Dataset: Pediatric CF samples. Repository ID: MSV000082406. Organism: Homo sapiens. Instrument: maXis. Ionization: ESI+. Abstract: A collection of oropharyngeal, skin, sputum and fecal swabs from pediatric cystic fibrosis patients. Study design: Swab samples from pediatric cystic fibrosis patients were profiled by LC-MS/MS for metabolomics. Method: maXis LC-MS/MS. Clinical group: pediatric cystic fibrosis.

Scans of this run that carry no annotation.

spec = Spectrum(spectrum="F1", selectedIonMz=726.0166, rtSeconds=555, peaks=[(115.0724,97.8),(116.0768,27.4),(117.0877,81.0),(157.1190,52.6),(175.1292,93.2),(176.1346,33.8),(185.1150,47.2),(233.1719,100.0),(243.1604,19.1),(244.1632,21.8),(273.1915,28.2),(289.2060,24.8),(291.2127,19.6),(305.2422,22.1),(309.2708,27.9),(331.2069,26.1),(339.2847,55.0),(389.2502,30.9),(447.2878,35.0),(503.3178,30.1),(505.3258,38.9),(587.5481,24.5),(722.3734,25.9),(723.3878,45.6),(723.4708,47.3),(724.3948,50.6),(724.4686,41.5),(724.5033,67.0)])

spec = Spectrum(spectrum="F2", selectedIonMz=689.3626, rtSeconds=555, peaks=[(101.0592,4.2),(109.0989,4.0),(125.0171,3.8),(162.9050,3.8),(184.0699,28.6),(193.1944,4.3),(197.0056,5.6),(215.0148,9.0),(233.0305,6.9),(243.0872,4.1),(289.0326,4.4),(321.1299,5.2),(321.1601,3.9),(337.1012,5.4),(393.1866,5.2),(423.1930,13.8),(439.7534,4.3),(441.2057,4.4),(479.2622,53.5),(480.2700,11.9),(497.2720,33.9),(498.2788,12.4),(633.3038,11.6),(634.3056,7.1),(686.4548,7.1),(687.4268,11.6),(687.4990,25.3),(689.3616,100.0)])

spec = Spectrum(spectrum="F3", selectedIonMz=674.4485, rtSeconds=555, peaks=[(145.0987,11.2),(205.0805,16.9),(227.1950,23.9),(245.1906,11.1),(249.0713,25.9),(277.0665,50.4),(295.0821,13.5),(305.0648,81.8),(305.1305,19.8),(306.0667,22.1),(307.2683,13.2),(323.0733,100.0),(324.0858,12.5),(333.1361,22.8),(339.0671,11.2),(341.0778,11.3),(351.1492,13.9),(379.1363,74.1),(380.1384,34.7),(395.1231,16.9),(407.2065,38.5),(435.2032,62.9),(436.2056,23.3),(437.2193,12.0),(453.2176,11.4),(657.4648,12.5),(671.4822,37.5),(672.4811,13.5)])

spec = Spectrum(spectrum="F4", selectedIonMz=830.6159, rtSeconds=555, peaks=[(133.0824,32.8),(166.0886,8.3),(177.1068,7.4),(184.0741,6.4),(197.1492,5.4),(221.1318,5.3),(227.1993,22.4),(232.1255,6.2),(263.2353,7.1),(283.1669,6.3),(284.1792,5.9),(307.2596,23.6),(311.2923,100.0),(312.2979,31.6),(353.2128,5.9),(399.3713,6.8),(403.3062,5.7),(417.3672,5.5),(443.3665,8.3),(650.5920,5.4),(668.6035,7.5),(769.5260,6.2),(771.5441,5.4),(793.5876,8.7),(813.5794,6.1),(827.5380,10.7),(828.5783,14.4),(830.6246,17.1)])

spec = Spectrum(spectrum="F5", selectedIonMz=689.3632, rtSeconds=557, peaks=[(167.1006,5.7),(169.0091,22.0),(184.0726,37.5),(187.0172,6.2),(197.0047,14.3),(198.0056,7.6),(215.0137,4.8),(233.0874,6.3),(259.2029,5.4),(271.0809,10.0),(299.1468,5.5),(309.2731,6.4),(349.1830,8.1),(395.2061,7.0),(411.2097,4.5),(423.2030,6.0),(441.2048,4.7),(479.2560,34.9),(480.2573,5.8),(481.2604,9.2),(497.2684,16.2),(498.2666,6.6),(545.3094,8.5),(633.3112,10.1),(634.3050,14.1),(687.4092,8.8),(687.4954,35.7),(689.3609,100.0)])

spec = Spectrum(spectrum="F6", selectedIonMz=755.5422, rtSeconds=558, peaks=[(117.0846,9.3),(157.1211,4.8),(175.1306,16.9),(184.0704,100.0),(185.0694,4.1),(186.1215,9.0),(233.1711,7.7),(349.2550,4.4),(361.2687,12.5),(392.2879,6.7),(447.2955,5.3),(505.3254,4.9),(611.5337,5.6),(613.5500,5.4),(753.5494,9.0),(755.5315,14.6)])

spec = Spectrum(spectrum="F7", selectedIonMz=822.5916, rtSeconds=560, peaks=[(146.0907,8.1),(177.1064,11.1),(184.0701,100.0),(201.1061,10.9),(215.1230,25.9),(227.1254,7.4),(227.1978,8.1),(258.2039,7.1),(308.2657,7.9),(309.2758,75.1),(310.2787,12.6),(383.2782,7.0),(435.2640,7.3),(505.3483,7.3),(506.3775,7.2),(523.3039,12.9),(638.5287,10.1),(639.5266,8.5),(655.4827,8.4),(759.5088,6.4),(761.5445,14.4),(764.5449,12.8),(818.5845,6.7),(819.5715,6.8),(819.9872,7.2),(820.5363,11.5),(820.6245,14.6),(822.5988,14.9)])

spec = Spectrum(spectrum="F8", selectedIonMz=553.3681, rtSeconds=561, peaks=[(126.0602,10.4),(133.0779,8.4),(139.1036,6.2),(143.1040,5.9),(152.0744,7.7),(153.0928,8.6),(161.0883,6.6),(179.1807,7.9),(197.1276,6.3),(211.1624,6.7),(231.0678,6.2),(233.1232,6.3),(236.2399,7.8),(252.2644,6.8),(254.1394,6.1),(277.1867,6.3),(284.2961,6.3),(295.0957,6.3),(297.2538,14.1),(365.1380,9.6),(399.3012,12.3),(478.2560,7.2),(550.4390,5.9),(550.4818,7.1),(551.3976,14.6),(551.4602,7.8),(551.6337,6.3),(553.3712,100.0)])

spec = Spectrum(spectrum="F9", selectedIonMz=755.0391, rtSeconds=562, peaks=[(115.0718,14.6),(117.0865,60.4),(157.1031,11.2),(157.1181,24.6),(159.1324,11.9),(175.1297,66.0),(184.0701,100.0),(186.1195,31.3),(215.1437,21.9),(233.1718,65.3),(234.1737,9.5),(273.1861,10.5),(291.2141,31.6),(309.2236,11.6),(331.2141,9.9),(349.2537,10.9),(350.2587,9.6),(361.2741,20.9),(389.2506,23.6),(392.2936,10.5),(407.2959,15.1),(447.2918,33.4),(465.3426,11.0),(505.3326,18.7),(560.5032,11.1),(621.4182,16.3),(752.5696,11.2),(755.0408,14.7)])

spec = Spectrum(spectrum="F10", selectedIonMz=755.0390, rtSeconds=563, peaks=[(99.0775,9.9),(117.0867,64.0),(137.1033,10.0),(157.1180,20.3),(175.1292,70.9),(184.0698,100.0),(186.1200,29.5),(215.1407,20.0),(233.1714,70.5),(244.1637,21.2),(273.1873,11.1),(291.2152,35.1),(302.2047,14.9),(331.2232,9.9),(349.2587,16.6),(361.2707,31.0),(367.2678,11.8),(389.2522,22.9),(392.2893,10.0),(407.2995,12.7),(447.2906,28.3),(465.3389,13.0),(505.3333,29.0),(563.3764,17.7),(621.4208,13.5),(752.5607,16.1),(753.0644,10.7),(755.0385,20.3)])

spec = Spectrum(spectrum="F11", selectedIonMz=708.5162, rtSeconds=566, peaks=[(117.0830,5.1),(133.0809,5.6),(143.1028,8.1),(175.1303,10.7),(178.1119,6.9),(184.0688,43.9),(195.1389,6.2),(203.1230,13.9),(205.1367,5.6),(214.0522,5.3),(231.1535,5.5),(261.1639,6.8),(365.1398,16.3),(366.1324,8.2),(395.2594,5.9),(435.2979,5.5),(447.2811,6.4),(451.3732,7.8),(476.2452,5.2),(539.4851,5.4),(551.3797,5.2),(566.5430,9.1),(639.4680,6.9),(705.3791,100.0),(705.4682,15.9),(705.5301,9.2),(706.3867,66.7),(706.5248,13.6)])

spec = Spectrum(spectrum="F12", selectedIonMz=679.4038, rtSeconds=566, peaks=[(97.0619,5.0),(125.0556,6.4),(133.0980,5.5),(175.0929,5.3),(177.1104,7.3),(184.0727,8.6),(192.1453,5.9),(243.0938,6.8),(275.0511,6.6),(285.0392,5.2),(308.1510,6.9),(321.0619,10.0),(337.0972,9.0),(349.1934,5.9),(359.2068,5.3),(365.1325,46.8),(366.1402,12.3),(367.0555,6.0),(537.4852,5.3),(605.4337,5.1),(617.4325,5.1),(623.3394,6.6),(624.3462,8.3),(642.5714,5.1),(659.5491,5.8),(677.3854,35.1),(677.4519,7.8),(679.3978,100.0)])

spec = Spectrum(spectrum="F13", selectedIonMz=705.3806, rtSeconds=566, peaks=[(123.1092,3.8),(184.0706,35.3),(195.1263,4.4),(291.1883,3.0),(321.0605,4.3),(323.0698,3.4),(339.2901,31.0),(340.2890,14.5),(341.2909,4.6),(350.0569,4.3),(361.1621,11.7),(362.1614,6.8),(364.2575,4.7),(365.1345,7.6),(369.0817,3.7),(419.1727,4.1),(420.1712,4.7),(447.1908,3.8),(476.2439,11.3),(477.2435,5.5),(566.5452,3.3),(631.3034,3.4),(649.3124,5.7),(702.4592,7.7),(702.5253,5.4),(703.4826,9.9),(703.5239,10.8),(705.3817,100.0)])

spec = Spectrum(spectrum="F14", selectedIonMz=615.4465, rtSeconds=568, peaks=[(79.0511,4.8),(109.0976,5.4),(133.0827,4.4),(133.0993,4.4),(143.0780,8.3),(145.0933,4.5),(147.1134,5.2),(150.1370,5.0),(173.0780,5.6),(204.0792,4.3),(220.0752,5.7),(223.1682,6.0),(235.1600,4.8),(237.1848,5.0),(254.0348,4.6),(261.1046,4.4),(261.1306,10.6),(266.1444,4.9),(292.2215,5.4),(307.2522,8.8),(311.2911,4.7),(319.2256,4.3),(337.2290,8.5),(347.2917,4.5),(459.3117,4.4),(613.3378,5.1),(613.4677,23.7),(615.4448,100.0)])

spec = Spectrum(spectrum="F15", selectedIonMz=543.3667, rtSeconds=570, peaks=[(85.0261,11.5),(135.0775,7.0),(139.0687,7.6),(162.1013,5.3),(163.0741,6.5),(179.0636,6.6),(179.1489,9.5),(205.1546,6.8),(221.1471,10.2),(225.1087,6.5),(229.1507,9.0),(237.1784,8.0),(243.0923,5.4),(244.0980,5.8),(266.2724,9.7),(281.0903,9.8),(283.2583,6.7),(337.1117,6.4),(510.0845,6.5),(539.2976,8.0),(540.4188,9.1),(541.3463,8.2),(541.4019,19.4),(543.3639,100.0)])

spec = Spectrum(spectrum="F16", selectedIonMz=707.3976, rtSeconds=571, peaks=[(117.0865,2.6),(184.0690,21.6),(185.0705,2.4),(222.1414,1.8),(277.1348,1.9),(295.0048,4.7),(296.0081,2.1),(297.0014,3.3),(307.2580,1.8),(308.2670,2.0),(312.9637,1.8),(314.0208,2.1),(337.1072,2.7),(339.2829,2.7),(340.2888,2.7),(365.1396,3.9),(466.1322,1.7),(522.1977,2.1),(577.2552,4.4),(633.3282,1.8),(638.3673,2.2),(651.3304,13.2),(652.3300,2.8),(653.3434,2.4),(705.3828,9.2),(705.4379,2.1),(705.5723,2.7),(707.3948,100.0)])

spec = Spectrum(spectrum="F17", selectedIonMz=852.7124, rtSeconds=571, peaks=[(89.0648,5.9),(133.0836,10.3),(175.0895,9.1),(184.0757,9.7),(187.1382,5.9),(199.1279,6.3),(211.1347,8.0),(216.1748,5.6),(227.1228,9.3),(283.2595,100.0),(284.2635,22.5),(307.2581,14.9),(405.3125,6.6),(443.2652,5.8),(465.3385,5.2),(468.3478,6.1),(526.1772,5.9),(651.5706,7.5),(794.6086,5.6),(797.5054,9.4),(819.5654,5.2),(848.5953,5.5),(849.4685,8.1),(849.6251,8.8),(850.1164,5.3),(850.5178,5.7),(850.6214,12.1),(852.7084,40.1)])

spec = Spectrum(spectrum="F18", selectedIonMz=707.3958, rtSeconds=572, peaks=[(133.0827,1.0),(184.0704,10.0),(223.0241,1.1),(295.0060,3.9),(296.0110,3.2),(297.0079,2.7),(305.0458,1.0),(314.0180,1.3),(315.0245,2.8),(333.0358,2.5),(365.1323,4.4),(377.3200,1.1),(463.1673,1.4),(465.1505,1.0),(477.2090,1.9),(521.1937,2.4),(522.2032,2.1),(533.2774,2.6),(577.2584,6.6),(579.2690,1.3),(595.2689,4.6),(596.2735,1.1),(633.3284,2.1),(651.3309,16.0),(652.3384,5.7),(653.3461,1.3),(705.3967,1.7),(707.3953,100.0)])

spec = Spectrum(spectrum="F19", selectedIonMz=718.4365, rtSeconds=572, peaks=[(184.0692,100.0),(218.9925,10.6),(236.9998,24.4),(239.0910,9.9),(255.0099,13.8),(264.9960,23.7),(265.0728,8.3),(283.0063,24.0),(283.2592,15.8),(295.1516,8.8),(311.0051,24.8),(311.0674,19.4),(312.0719,8.2),(323.1487,14.2),(329.0094,20.4),(367.1318,23.3),(385.0746,9.1),(395.1282,10.0),(397.2223,10.2),(413.1479,12.5),(423.1469,9.0),(423.1992,39.8),(424.1991,15.1),(451.1972,9.1),(497.2728,15.3),(498.2822,9.3),(525.2661,12.0),(716.5212,14.0)])

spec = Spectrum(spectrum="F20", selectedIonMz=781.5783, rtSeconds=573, peaks=[(115.0724,16.8),(117.0865,46.1),(157.1196,29.2),(175.1284,100.0),(184.0700,74.0),(195.1454,15.0),(204.1494,12.9),(233.1737,73.5),(234.1737,15.1),(244.1636,13.3),(262.1948,11.9),(291.2122,43.2),(331.2069,11.1),(349.2632,13.2),(387.2852,11.3),(407.2974,19.1),(443.2728,12.7),(447.2881,18.3),(465.3368,11.1),(506.3398,10.9),(563.3743,16.5),(597.4800,11.2),(598.4814,15.3),(679.4544,14.6),(721.4724,33.9),(722.4611,13.6),(779.4554,28.7),(779.5649,16.5)])

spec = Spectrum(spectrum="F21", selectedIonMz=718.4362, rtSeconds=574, peaks=[(184.0693,100.0),(209.0045,4.4),(237.0021,9.1),(239.0151,9.1),(239.0908,7.5),(255.0054,6.2),(264.9968,15.4),(267.0885,6.7),(283.0070,20.9),(283.0799,4.4),(283.2650,5.8),(292.9930,6.7),(311.0007,17.9),(311.0731,11.1),(321.0549,8.9),(323.1476,6.5),(329.0157,10.1),(339.0726,5.6),(367.1348,15.5),(395.1277,4.4),(397.2187,7.3),(423.1998,22.6),(424.2006,4.3),(469.2029,5.4),(497.2743,5.7),(498.2843,4.8),(525.2625,7.9),(715.5303,4.5)])

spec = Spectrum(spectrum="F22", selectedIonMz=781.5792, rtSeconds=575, peaks=[(115.0704,12.8),(117.0871,56.6),(157.1181,42.5),(175.1293,100.0),(184.0695,96.4),(186.1204,37.9),(204.1488,20.9),(215.1421,15.5),(233.1719,80.9),(234.1758,13.2),(244.1611,12.8),(251.1835,17.0),(270.7063,18.4),(273.1855,18.0),(291.2133,47.0),(305.2427,13.1),(349.2581,39.3),(389.2489,25.9),(407.2976,26.5),(425.3115,14.4),(447.2912,32.0),(505.3357,24.7),(523.3837,15.3),(563.3733,13.7),(621.4176,13.0),(721.4782,23.5),(737.4973,15.3),(779.4575,41.9)])

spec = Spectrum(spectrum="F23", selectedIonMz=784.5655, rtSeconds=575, peaks=[(117.0870,34.9),(157.0950,11.8),(157.1196,17.3),(175.1283,78.8),(176.1338,9.9),(184.0692,100.0),(186.1195,21.8),(215.1400,16.9),(233.1724,46.1),(244.1639,20.1),(251.1833,10.9),(270.7065,9.8),(273.1836,20.4),(291.2135,33.2),(307.2589,10.4),(331.2278,10.4),(349.2571,13.3),(389.2482,17.1),(425.3122,11.3),(447.2888,24.4),(465.3350,11.2),(505.3316,20.1),(563.3777,13.4),(780.5573,22.8),(781.4633,9.7),(781.5568,31.4),(782.0839,18.9),(782.5592,20.6)])

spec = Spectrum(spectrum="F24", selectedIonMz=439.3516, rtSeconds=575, peaks=[(95.0797,4.4),(107.0798,6.1),(109.0956,5.0),(119.0807,6.2),(121.0960,4.0),(123.0797,3.7),(135.1128,5.2),(137.1292,3.7),(147.1150,3.8),(149.0927,5.4),(149.1274,4.7),(159.1106,3.4),(161.1273,4.2),(173.1294,3.4),(175.1467,9.1),(177.1249,5.0),(189.1595,4.8),(205.1900,3.8),(215.1737,4.0),(233.1482,11.5),(233.1856,4.3),(234.1848,3.1),(241.2090,4.4),(255.2313,5.6),(287.2372,9.9),(301.2134,4.5),(421.3392,5.7),(439.3547,100.0)])

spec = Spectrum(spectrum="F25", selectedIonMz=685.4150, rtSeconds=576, peaks=[(133.0837,9.0),(179.0327,9.7),(205.0119,7.5),(223.0212,33.3),(225.0360,14.2),(249.0001,51.4),(250.0062,7.4),(259.1503,7.4),(267.0157,19.9),(276.9996,16.5),(295.0061,100.0),(296.0087,17.4),(297.0214,80.9),(298.0240,9.0),(307.2590,9.4),(313.0166,48.4),(315.0322,47.6),(315.0644,8.7),(323.0737,10.3),(337.0470,8.2),(351.0621,7.4),(355.0621,15.6),(369.0802,9.7),(371.0920,10.6),(385.2233,10.1),(425.1385,16.0),(682.5009,11.6),(683.4546,11.8)])

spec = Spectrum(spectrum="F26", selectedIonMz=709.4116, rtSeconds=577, peaks=[(297.0215,2.9),(577.2613,3.6),(579.2744,4.7),(651.3350,6.9),(652.3387,3.4),(653.3490,8.2),(654.3495,2.7),(707.3976,56.7),(709.4114,100.0)])

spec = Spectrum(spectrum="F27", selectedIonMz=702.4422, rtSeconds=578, peaks=[(221.0039,5.0),(223.0209,15.0),(225.0362,9.3),(249.0005,25.0),(251.0173,6.8),(267.0107,24.2),(269.0267,5.5),(276.9944,5.2),(295.0070,70.2),(296.0146,7.9),(297.0224,100.0),(298.0256,9.8),(313.0186,49.1),(314.0201,6.5),(315.0322,99.5),(316.0348,8.2),(323.0742,9.5),(333.0422,7.2),(339.2878,7.1),(351.0722,4.6),(369.0786,20.9),(371.0954,26.9),(425.1420,13.4),(427.1583,15.5),(435.2001,4.3),(483.2281,4.0)])

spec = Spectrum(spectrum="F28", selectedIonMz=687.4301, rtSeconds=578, peaks=[(177.0151,5.6),(209.0061,5.5),(211.0207,9.5),(223.0226,10.2),(225.0365,26.0),(229.0325,11.4),(239.0178,5.2),(249.0010,13.9),(251.0158,16.4),(255.0100,6.2),(267.0087,19.3),(269.0287,12.0),(279.0125,8.4),(283.0062,7.4),(295.0075,20.2),(297.0221,100.0),(298.0237,15.3),(301.0129,9.9),(313.0146,10.0),(315.0311,82.5),(316.0345,13.9),(317.0407,6.0),(323.1463,5.2),(351.2032,6.0),(685.4471,5.2),(685.4893,6.9),(685.5177,6.7),(687.4339,6.8)])

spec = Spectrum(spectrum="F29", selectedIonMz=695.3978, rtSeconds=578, peaks=[(109.0991,2.7),(167.0920,2.0),(184.0711,14.4),(227.1278,3.7),(227.2055,2.4),(307.2647,5.7),(337.2059,1.9),(337.2740,2.0),(377.2110,2.0),(379.3524,2.8),(419.2081,1.9),(422.2245,1.9),(491.3784,2.0),(507.3622,2.0),(521.2685,5.0),(539.2806,2.4),(565.2605,3.2),(593.3382,4.8),(594.3334,2.2),(621.3224,6.6),(622.3236,3.6),(640.3462,1.9),(661.4619,2.3),(692.5137,2.4),(693.3922,4.0),(693.4504,6.5),(693.5140,4.2),(695.3983,100.0)])

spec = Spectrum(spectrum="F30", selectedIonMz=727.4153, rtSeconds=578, peaks=[(120.9621,8.6),(133.0799,9.2),(164.0048,8.4),(177.1141,7.0),(179.0666,7.5),(249.0120,7.1),(267.0175,8.6),(283.2647,7.9),(305.0455,7.1),(307.2629,11.0),(308.3004,9.3),(339.2846,41.6),(340.2888,11.0),(345.2738,7.0),(429.2541,8.4),(653.3473,7.1),(667.3243,13.5),(668.3314,13.5),(669.3436,7.6),(671.3558,8.1),(723.3945,32.7),(724.3983,75.8),(724.5195,9.4),(725.3979,40.9),(725.5515,10.6),(725.6058,8.1),(725.8342,7.6),(727.4114,100.0)])

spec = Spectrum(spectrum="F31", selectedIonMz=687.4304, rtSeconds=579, peaks=[(179.0323,4.2),(207.0276,5.0),(223.0173,4.9),(225.0368,30.8),(248.9994,5.7),(251.0140,10.2),(269.0279,8.6),(295.0060,9.6),(297.0217,100.0),(298.0244,9.7),(313.0178,5.8),(315.0341,61.8),(316.0368,4.8),(333.0439,4.2),(371.0932,6.8),(427.1583,5.2),(685.5160,5.7)])

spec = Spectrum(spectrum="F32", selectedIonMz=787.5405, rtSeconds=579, peaks=[(117.0877,30.8),(157.1181,24.2),(175.1298,43.2),(184.0706,100.0),(186.1206,43.4),(206.1357,14.0),(215.1417,33.8),(233.1733,35.3),(244.1608,26.6),(273.1845,22.7),(331.2130,18.0),(337.1008,15.1),(389.2485,30.2),(447.2891,30.5),(448.2958,16.2),(505.3311,33.8),(506.3341,15.7),(563.3745,24.3),(621.4175,27.0),(622.4189,17.0),(679.4603,22.7),(680.4579,14.1),(737.4987,15.4),(784.0618,22.4),(784.5764,36.9),(785.0624,21.5),(785.5769,36.7),(787.5405,80.1)])

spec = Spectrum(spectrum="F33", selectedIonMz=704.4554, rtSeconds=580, peaks=[(223.0220,5.5),(225.0363,14.3),(249.0004,9.0),(251.0155,6.5),(267.0114,9.5),(269.0264,6.1),(295.0060,19.5),(296.0109,4.4),(297.0219,100.0),(298.0243,11.2),(313.0171,18.7),(315.0322,84.7),(316.0354,10.1),(333.0380,7.7),(339.2879,6.4),(353.0865,4.9),(369.0804,5.8),(371.0934,20.0),(427.1572,11.4),(651.3335,5.4)])

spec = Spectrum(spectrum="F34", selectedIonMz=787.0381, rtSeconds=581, peaks=[(117.0871,20.1),(157.1163,10.4),(175.1288,23.7),(184.0695,91.6),(186.1217,39.7),(215.1394,23.1),(233.1703,15.0),(273.1823,18.3),(291.2090,9.9),(302.2037,10.4),(331.2086,11.4),(387.2384,9.0),(389.2489,20.1),(390.2496,8.8),(447.2938,19.5),(448.2931,10.6),(505.3365,19.4),(506.3364,10.2),(563.3739,15.9),(564.3821,9.1),(621.4153,19.5),(679.4601,20.5),(737.5057,14.9),(783.5817,8.9),(784.0552,17.7),(784.5813,35.6),(785.0571,11.9),(787.0355,100.0)])

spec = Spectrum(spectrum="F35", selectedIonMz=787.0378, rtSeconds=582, peaks=[(115.0700,17.3),(117.0867,30.1),(157.1178,24.7),(175.1283,16.8),(184.0705,78.7),(185.0749,12.8),(186.1196,24.7),(215.1420,26.6),(233.1716,21.8),(244.1633,13.8),(273.1873,15.5),(291.2158,26.4),(389.2502,25.2),(393.2951,65.8),(394.2955,26.2),(413.2660,42.9),(414.2672,18.3),(445.2707,17.3),(447.2902,23.7),(505.3272,24.4),(563.3670,15.6),(621.4183,19.2),(679.4521,14.1),(737.4913,12.0),(784.0574,23.9),(784.5706,58.2),(785.5294,28.9),(787.0369,100.0)])

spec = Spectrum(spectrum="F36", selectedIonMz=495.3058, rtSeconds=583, peaks=[(115.0695,2.0),(125.0959,3.7),(133.0983,3.9),(137.0511,2.9),(143.1042,2.4),(144.1063,2.5),(153.0878,1.9),(157.0869,2.0),(185.0747,2.7),(195.0967,3.4),(207.1322,1.7),(209.1497,1.9),(216.1849,2.7),(223.1973,1.7),(225.1612,1.7),(259.1546,2.0),(307.1040,1.8),(308.2643,2.6),(313.2328,1.9),(313.2707,1.8),(343.2873,2.0),(363.1844,2.2),(423.2857,2.8),(475.3492,1.9),(479.3696,2.1),(493.3307,1.8),(493.3561,4.1),(495.3064,100.0)])

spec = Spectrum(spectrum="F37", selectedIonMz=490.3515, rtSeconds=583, peaks=[(105.0295,22.9),(143.1018,5.6),(149.0563,100.0),(150.0603,5.5),(233.1127,7.6),(307.2590,53.2),(308.2647,8.7)])

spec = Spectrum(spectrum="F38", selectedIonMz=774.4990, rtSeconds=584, peaks=[(117.0860,5.3),(133.0993,5.0),(175.1330,8.4),(184.0690,100.0),(303.0470,5.3),(307.2547,4.2),(321.0565,4.2),(349.0508,21.6),(351.0573,4.2),(367.0675,10.3),(377.1252,6.4),(378.1246,5.1),(379.1764,11.9),(380.1833,4.9),(389.2510,7.2),(395.1269,5.4),(405.1176,21.6),(407.1204,4.5),(423.1212,14.5),(433.1753,9.0),(461.1796,6.2),(479.1869,18.6),(497.2117,5.0),(535.2531,16.1),(563.3779,4.7),(621.4185,7.2),(771.5266,8.6),(772.6268,10.0)])

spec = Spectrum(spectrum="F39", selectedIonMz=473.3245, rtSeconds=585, peaks=[(81.0651,4.5),(105.0293,34.0),(105.0594,6.5),(106.0325,5.6),(109.0981,4.4),(147.1111,4.2),(149.0563,100.0),(149.1238,4.2),(150.0579,5.9),(263.2319,4.9),(307.2599,25.5)])

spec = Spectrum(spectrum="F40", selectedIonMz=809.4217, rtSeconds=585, peaks=[(184.0710,20.8),(185.0736,4.6),(199.1333,4.6),(283.2608,45.3),(284.2662,9.7),(287.0405,4.3),(309.2753,5.3),(337.1035,40.1),(338.1067,6.7),(360.9937,4.1),(495.3069,100.0),(496.3103,36.0),(497.3108,4.8)])

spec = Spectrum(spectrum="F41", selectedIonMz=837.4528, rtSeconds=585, peaks=[(133.0794,5.2),(151.0921,4.5),(184.0706,30.6),(277.2154,7.3),(293.2108,6.4),(309.2758,40.3),(310.2812,21.6),(315.2910,4.1),(319.2326,5.3),(321.2401,4.4),(365.1348,100.0),(365.3357,4.2),(366.1378,18.5),(495.3076,91.7),(495.3667,4.4),(496.3107,37.4),(833.4580,4.9),(834.6868,6.3),(835.4548,5.4),(835.6209,4.8),(835.7122,8.6),(837.4598,9.7)])

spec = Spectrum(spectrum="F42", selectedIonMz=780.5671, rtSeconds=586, peaks=[(87.0390,22.9),(115.0714,64.4),(117.0874,65.5),(133.0789,21.8),(157.1185,24.5),(158.1240,23.5),(171.1354,29.1),(175.1281,100.0),(184.0687,99.7),(185.1119,30.2),(191.1253,29.0),(204.1476,22.6),(215.1589,28.7),(224.1652,30.0),(233.1697,48.1),(251.1799,26.6),(269.6991,22.9),(271.1854,21.5),(307.2614,23.1),(387.2851,37.5),(405.2824,21.5),(467.8077,23.2),(505.3258,34.2),(563.3840,50.8),(722.4850,20.8),(737.5127,21.4),(777.4497,23.4),(778.5847,22.7)])

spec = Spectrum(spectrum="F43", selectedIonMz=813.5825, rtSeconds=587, peaks=[(115.0736,19.0),(117.0861,100.0),(157.1185,25.1),(175.1294,81.1),(176.1322,18.2),(184.0705,69.7),(186.1213,35.4),(215.1642,20.9),(233.1728,56.1),(287.0389,25.9),(291.2145,18.6),(302.2125,20.4),(337.1066,27.8),(343.1047,32.1),(349.2568,20.6),(389.2635,18.3),(399.1652,36.5),(455.2262,41.5),(495.3076,61.2),(496.3131,56.3),(505.3310,22.9),(523.3774,21.5),(563.3795,24.4),(585.3575,49.1),(621.4182,28.6),(809.6894,19.3),(810.6035,57.7),(811.5632,39.1)])

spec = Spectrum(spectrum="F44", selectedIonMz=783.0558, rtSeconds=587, peaks=[(97.0608,8.2),(99.0769,6.1),(115.0709,16.4),(117.0833,13.8),(133.0826,7.8),(157.1178,7.9),(159.1347,6.7),(171.1342,8.8),(175.1296,21.4),(184.0692,50.3),(185.0699,6.7),(185.1096,7.6),(186.1168,9.8),(233.1715,17.1),(289.2056,9.3),(305.2422,6.8),(349.2613,6.9),(359.2304,6.4),(447.2855,11.4),(464.3332,7.6),(561.3582,6.5),(581.4177,6.1),(737.5135,7.5),(779.4501,100.0),(779.5738,8.5),(780.4579,92.8),(780.5536,36.8),(781.4605,40.8)])

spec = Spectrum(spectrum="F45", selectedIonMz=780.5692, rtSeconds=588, peaks=[(115.0716,30.5),(117.0873,61.2),(157.1203,30.1),(175.1293,100.0),(184.0697,82.7),(197.1045,15.7),(233.1754,38.1),(234.1829,16.3),(272.1776,20.0),(279.1913,16.6),(283.1650,17.5),(291.2123,26.1),(337.0998,29.5),(349.2595,20.2),(361.2716,20.1),(387.2784,20.4),(392.2887,22.8),(407.3023,15.6),(447.2939,39.4),(505.3279,19.3),(621.4222,19.6),(641.5675,15.7),(777.4364,26.9),(777.4835,15.9),(777.5613,27.8),(778.4366,17.2),(778.5612,31.0),(778.6157,16.2)])

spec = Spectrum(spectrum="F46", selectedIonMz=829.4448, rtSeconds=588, peaks=[(135.1199,6.5),(171.1408,7.0),(180.9872,10.2),(181.9887,7.7),(184.0695,15.3),(195.1175,6.9),(275.1915,8.4),(293.2440,7.8),(309.2705,8.9),(315.0942,6.9),(364.0277,7.4),(375.0687,7.0),(407.2007,10.2),(408.1983,7.5),(415.3445,6.9),(421.0761,9.1),(483.3774,7.7),(484.3915,15.5),(517.3817,6.9),(651.6347,7.1),(699.3255,7.0),(727.3805,7.9),(755.3621,6.6),(773.3839,9.3),(827.4955,8.3),(827.5631,9.8),(827.6180,16.3),(829.4445,100.0)])

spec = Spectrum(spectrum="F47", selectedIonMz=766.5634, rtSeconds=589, peaks=[(87.0384,12.8),(99.0749,9.9),(117.0871,17.7),(157.1210,11.6),(166.1216,12.3),(175.1348,18.7),(184.0712,100.0),(199.1287,10.2),(203.1271,12.7),(233.1732,23.1),(234.1767,12.4),(261.1736,10.5),(283.2599,53.3),(284.2658,18.2),(291.2123,13.2),(309.2737,17.7),(313.7293,17.5),(319.2067,14.7),(367.2651,9.9),(577.5129,10.8),(732.5425,12.2),(763.5233,16.2),(763.5911,16.7),(764.4956,14.7),(764.5461,17.2),(764.6576,65.5),(764.7153,14.4),(766.5603,14.3)])

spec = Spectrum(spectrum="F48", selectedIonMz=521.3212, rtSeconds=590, peaks=[(101.0940,4.2),(103.0473,3.8),(105.0684,3.4),(113.0550,4.8),(137.1096,3.4),(145.0237,4.2),(151.0731,3.8),(161.1247,3.5),(197.1519,3.0),(201.1582,3.7),(203.1451,2.8),(209.1917,3.7),(227.1992,3.5),(237.1009,2.9),(241.0392,3.1),(258.1818,4.1),(261.1388,5.8),(262.0986,3.0),(262.1514,5.3),(263.1501,6.2),(321.2635,4.9),(379.2829,3.0),(452.3707,3.3),(475.3344,2.9),(476.4381,4.1),(519.2736,4.1),(519.3758,12.0),(521.3190,100.0)])

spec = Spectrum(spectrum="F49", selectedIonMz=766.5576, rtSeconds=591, peaks=[(117.0903,14.8),(157.1143,13.8),(175.1299,14.2),(184.0696,44.9),(203.1227,12.4),(215.1600,10.8),(217.1728,9.2),(221.1322,9.0),(233.1693,39.3),(258.1673,10.4),(261.1758,11.4),(273.1840,8.9),(279.1748,8.5),(283.2616,98.6),(285.2651,8.9),(291.2152,21.9),(315.2813,11.1),(505.3332,9.6),(621.4177,11.3),(679.4529,11.0),(737.4920,12.6),(762.5612,9.1),(763.4733,15.4),(763.5700,8.9),(764.4658,27.7),(764.5715,19.6),(764.6589,100.0),(766.5639,21.4)])

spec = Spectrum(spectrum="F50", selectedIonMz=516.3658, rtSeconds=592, peaks=[(81.0642,8.2),(93.0262,7.6),(95.0779,6.6),(97.0869,6.7),(105.0288,60.3),(107.0816,12.7),(109.0929,5.3),(111.0770,7.7),(121.0969,8.3),(137.0939,7.8),(143.0314,6.7),(143.1036,6.8),(147.1139,10.1),(148.1180,5.3),(149.0572,23.3),(163.0717,100.0),(164.0723,6.1),(165.0762,5.3),(173.1298,6.5),(176.0736,7.2),(261.1443,42.7),(262.1400,16.7),(319.2586,87.3),(320.2627,39.1),(477.3320,8.6),(513.4061,17.4),(514.3165,6.5),(514.4011,5.8)])

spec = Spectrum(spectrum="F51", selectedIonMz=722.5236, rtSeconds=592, peaks=[(99.0762,38.3),(117.0866,26.9),(133.0781,21.0),(157.1198,21.7),(164.0027,19.8),(175.1251,24.1),(184.0685,87.2),(197.1146,12.2),(215.1603,17.4),(229.1943,13.8),(233.1727,35.3),(261.2227,15.7),(283.2596,100.0),(284.2693,17.0),(291.2153,17.0),(353.2667,17.4),(447.2900,36.1),(476.3318,14.8),(503.3225,18.6),(505.3359,19.0),(621.4072,14.2),(708.5583,16.9),(719.4603,12.2),(719.5011,21.8),(719.5718,27.2),(720.5638,21.5),(720.6277,31.7),(722.5281,12.7)])
